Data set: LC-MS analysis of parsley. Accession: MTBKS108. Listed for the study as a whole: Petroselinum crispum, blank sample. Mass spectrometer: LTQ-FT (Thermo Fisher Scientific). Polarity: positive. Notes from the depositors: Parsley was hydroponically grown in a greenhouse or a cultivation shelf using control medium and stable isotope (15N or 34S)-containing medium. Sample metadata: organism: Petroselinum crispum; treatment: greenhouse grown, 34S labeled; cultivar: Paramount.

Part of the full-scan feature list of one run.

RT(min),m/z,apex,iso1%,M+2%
95.28,734.335,2.1e4,29,-
95.53,617.421,2.2e4,-,-
95.75,731.378,2.9e4,-,-
95.75,715.404,2.3e4,38,11
95.79,531.369,3.4e4,32,-
95.79,416.280,2.3e4,-,-
95.82,693.422,1.1e5,34,8
95.86,763.419,7.4e4,47,13
95.86,675.411,3.2e4,-,-
95.86,1067.572,2.8e4,-,-
95.86,1067.904,2.3e4,23,-
95.89,402.264,3.4e4,22,-
95.93,409.178,6.8e4,20,5
96.18,327.272,2.2e4,-,-
96.52,890.549,2.4e4,48,16
96.74,796.522,3.2e4,42,14
96.74,478.317,2.8e4,27,-
97.04,864.527,2.1e4,53,17
97.30,710.448,2.2e4,40,10
97.53,782.458,6.2e4,39,7
97.53,473.363,5.4e4,32,-
97.64,864.527,6.3e4,56,13
98.01,327.272,2.4e4,18,-
98.20,677.379,3.3e4,29,10
98.24,715.335,2.6e4,30,13
98.28,864.527,5.6e4,56,16
98.31,796.522,7.4e4,43,11
98.39,600.418,3.9e4,35,-
98.51,409.274,4.7e4,23,-
98.58,650.360,2.3e4,22,10
98.61,633.353,3.5e4,22,11
98.61,671.309,2.5e4,28,16
98.69,712.465,3.9e4,46,9
98.94,589.327,4.1e4,18,8
98.94,611.308,2.1e4,27,-
98.98,627.283,3.7e4,22,14
99.12,617.421,1.1e5,34,-
99.26,365.199,2.8e4,19,-
99.30,545.300,9.5e4,18,7
99.30,583.256,9.4e4,15,12
99.30,567.282,7.9e4,15,9
99.30,576.343,4.5e4,16,8
99.30,705.420,2.9e4,36,11
99.30,590.358,2.6e4,20,-
99.33,794.507,8.1e4,45,9
99.33,903.528,2.2e4,51,19
99.40,820.559,2.9e4,-,-
99.40,665.428,2.3e4,38,-
99.43,878.529,3.2e4,52,12
99.46,721.394,3.1e4,-,-
99.53,600.414,5.0e4,-,-
99.56,321.173,5.6e4,11,-
99.60,532.316,7.8e4,18,9
99.60,633.416,6.8e4,43,11
99.60,546.332,5.9e4,15,10
99.60,518.288,5.2e4,-,-
99.60,519.296,2.9e4,-,-
99.67,581.400,4.0e4,43,10
99.94,479.229,1.1e5,16,10
99.94,495.203,7.5e4,7,13
99.94,488.290,6.8e4,15,7
99.94,712.465,6.7e4,38,-
99.94,502.305,5.8e4,16,-
99.94,277.147,4.4e4,12,-
99.94,367.197,3.3e4,19,-
100.05,475.272,5.2e4,-,-
100.09,566.312,1.1e5,30,6
100.12,600.419,1.1e5,38,-
100.12,815.437,4.5e4,49,-
100.12,799.462,2.9e4,54,-
100.12,526.197,2.1e4,-,-
100.15,323.171,6.7e4,18,-
100.15,458.279,4.8e4,15,-
100.15,444.263,4.6e4,-,-
100.15,583.416,3.2e4,48,19
100.19,435.203,9.8e4,12,8
100.19,431.248,7.1e4,6,11
100.19,451.177,6.6e4,16,13
100.19,758.506,2.1e4,43,35
100.22,581.583,2.3e4,-,-
100.22,613.893,2.1e4,-,-
100.26,757.553,3.5e4,57,9
100.33,386.221,8.1e4,18,-
100.33,651.157,6.6e4,28,-
100.33,581.574,2.8e4,-,-
100.33,970.613,2.7e4,70,19
100.33,420.194,2.2e4,-,-
100.36,1016.607,3.2e4,61,20
100.40,939.568,7.2e4,-,-
100.40,649.993,2.4e4,-,-
100.43,959.495,2.1e4,56,-
100.47,720.506,3.5e4,-,-
100.50,491.316,3.7e4,30,-
100.50,526.198,2.5e4,-,-
100.50,266.233,2.0e4,-,-
100.54,731.436,1.1e5,36,9
100.54,972.580,9.9e4,68,20
100.54,581.585,2.7e4,-,-
100.54,650.005,2.4e4,-,-
100.54,339.159,2.4e4,-,-
100.61,673.433,8.2e4,38,9
100.61,581.600,2.2e4,-,-
100.65,529.390,4.6e4,37,-
100.65,815.437,3.3e4,44,-
100.65,799.463,2.9e4,60,-
100.68,600.419,6.1e4,36,-
100.68,818.544,5.6e4,44,13
100.72,756.491,4.1e4,37,-
100.72,552.333,3.2e4,39,-
100.75,391.285,8.1e4,25,-
100.75,949.484,3.1e4,57,33
100.82,421.201,2.6e4,29,-
100.85,759.410,2.9e4,44,-
100.85,559.401,2.2e4,36,-
100.89,866.549,9.4e4,41,13
100.89,581.602,2.8e4,-,-
100.89,526.212,2.5e4,-,-
100.89,728.524,2.4e4,-,-
100.89,743.436,2.4e4,50,-
100.92,721.454,4.9e4,41,-
100.95,905.457,9.7e4,45,13
100.95,867.500,2.4e4,42,-
100.95,889.483,2.1e4,50,-
100.99,526.187,2.1e4,-,-
101.02,718.490,2.5e4,58,-
101.06,617.421,1.1e5,-,-
101.06,580.328,6.9e4,36,-
101.06,552.333,2.2e4,36,-
101.09,599.411,4.8e4,24,-
101.12,845.457,4.8e4,47,10
101.12,526.209,2.4e4,-,-
101.15,823.475,6.2e4,46,9
101.15,581.615,2.4e4,-,-
101.15,841.438,2.3e4,-,-
101.15,501.301,2.2e4,-,-
101.15,526.227,2.1e4,-,-
101.22,280.264,5.4e4,21,-
101.22,355.227,2.3e4,30,-
101.22,878.551,2.1e4,-,-
101.25,704.525,3.7e4,-,-
101.25,592.550,2.0e4,48,-
101.34,581.607,3.3e4,-,-
101.34,480.460,2.1e4,-,-
101.38,689.398,3.7e4,41,-
101.38,810.490,3.5e4,55,-
101.38,866.517,2.4e4,60,-
101.38,824.506,2.4e4,70,-
101.41,205.195,4.3e4,19,-
101.41,205.194,2.4e4,-,-
101.41,880.533,2.1e4,-,-
101.44,375.269,6.4e4,27,-
101.48,815.437,2.4e4,38,-
101.51,617.422,5.5e4,-,-
101.51,799.462,2.9e4,73,-
101.51,405.207,2.8e4,-,-
101.51,601.428,2.6e4,-,-
101.51,649.979,2.4e4,-,-
101.51,526.175,2.4e4,-,-
101.54,581.559,2.4e4,-,-
101.57,785.484,3.6e4,45,-
101.57,801.458,3.3e4,47,-
101.60,754.434,1.1e5,-,-
101.60,766.465,1.1e5,35,-
101.60,336.327,9.8e4,25,-
101.60,583.437,7.0e4,42,-
101.60,581.588,3.9e4,-,-
101.60,849.993,2.1e4,-,-
101.62,752.473,8.7e4,50,12
101.62,645.372,8.4e4,29,-
101.62,550.318,7.4e4,39,-
101.62,780.482,6.2e4,40,12
101.62,822.491,4.7e4,29,-
101.62,836.507,4.6e4,43,-
101.62,480.440,2.8e4,-,-
101.62,391.285,2.5e4,-,-
101.62,267.211,2.5e4,24,-
101.62,794.459,2.3e4,-,-
101.62,442.005,2.1e4,-,-
101.65,937.867,3.0e4,-,-
101.69,203.179,4.4e4,17,-
101.72,393.279,1.0e5,24,-
101.72,392.272,3.6e4,-,-
101.72,1286.177,3.3e4,77,52
101.72,653.574,3.2e4,47,-
101.72,628.197,2.8e4,35,28
101.72,705.566,2.2e4,53,-
101.77,526.194,4.3e4,-,-
101.80,792.481,6.6e4,39,-
101.80,581.582,4.0e4,-,-
101.80,650.003,3.9e4,-,-
101.80,750.434,2.7e4,37,-
101.80,1104.980,2.3e4,-,-
101.82,736.454,1.0e5,35,-
101.82,778.465,5.3e4,46,-
101.85,711.434,5.4e4,17,-
101.85,729.325,4.6e4,38,15
101.85,708.455,2.9e4,35,66
101.85,729.301,2.9e4,29,-
101.85,529.305,2.8e4,-,-
101.85,775.465,2.6e4,-,-
